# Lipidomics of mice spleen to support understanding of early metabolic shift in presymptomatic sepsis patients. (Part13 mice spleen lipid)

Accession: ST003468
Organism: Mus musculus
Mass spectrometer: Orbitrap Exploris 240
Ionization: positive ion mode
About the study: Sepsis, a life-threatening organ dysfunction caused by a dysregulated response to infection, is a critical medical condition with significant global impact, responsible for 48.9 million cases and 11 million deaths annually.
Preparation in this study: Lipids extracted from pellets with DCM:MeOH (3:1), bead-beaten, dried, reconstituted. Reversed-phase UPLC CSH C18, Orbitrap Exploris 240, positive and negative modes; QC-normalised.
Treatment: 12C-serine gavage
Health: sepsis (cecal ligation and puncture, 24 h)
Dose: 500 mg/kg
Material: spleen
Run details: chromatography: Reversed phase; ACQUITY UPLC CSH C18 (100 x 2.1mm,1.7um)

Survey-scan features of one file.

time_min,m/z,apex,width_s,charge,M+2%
16.55,919.852,4.5e5,5,-,-
16.55,1008.895,2.9e5,8,1,-
16.55,883.716,2.8e5,5,1,32
16.56,888.802,1.2e6,5,1,-
16.56,1211.840,7.3e5,3,2,-
16.56,867.742,5.4e5,5,1,20
16.56,953.835,3.6e5,9,-,-
16.57,893.757,6.0e5,5,1,17
16.57,945.867,4.6e5,5,-,-
16.57,914.816,3.7e5,5,1,-
16.57,909.731,3.3e5,5,1,31
16.57,1211.339,2.9e5,3,-,-
16.58,705.583,2.4e5,75,-,-
16.59,957.790,2.5e5,9,1,58
16.62,1047.817,2.5e5,3,2,-
16.66,1248.349,2.7e5,3,2,-
16.67,917.828,3.3e5,5,-,-
16.67,943.845,2.5e5,7,-,-
16.67,891.815,2.4e5,5,-,-
16.68,871.715,2.1e6,5,1,25
16.68,202.078,1.2e6,6,1,-
16.68,829.726,7.7e5,5,1,17
16.68,752.561,3.1e5,3,2,-
16.68,798.262,2.2e5,5,-,-
16.69,930.846,2.1e6,5,1,-
16.69,880.831,1.5e6,5,1,14
16.69,845.701,3.1e5,6,1,-
16.71,984.896,1.1e6,5,1,45
16.71,970.879,4.4e5,5,1,-
16.71,866.818,4.0e5,6,1,-
16.71,720.874,2.2e5,5,-,-
16.72,933.789,7.4e5,5,1,23
16.72,949.759,4.0e5,5,1,-
16.81,843.742,2.1e5,8,1,-
16.83,947.883,2.0e5,5,1,-
16.84,838.785,5.8e5,7,1,14
16.84,890.815,4.0e5,6,1,-
16.84,864.801,3.4e5,6,1,-
16.84,895.853,2.9e5,5,1,-
16.84,1322.868,2.4e5,3,2,-
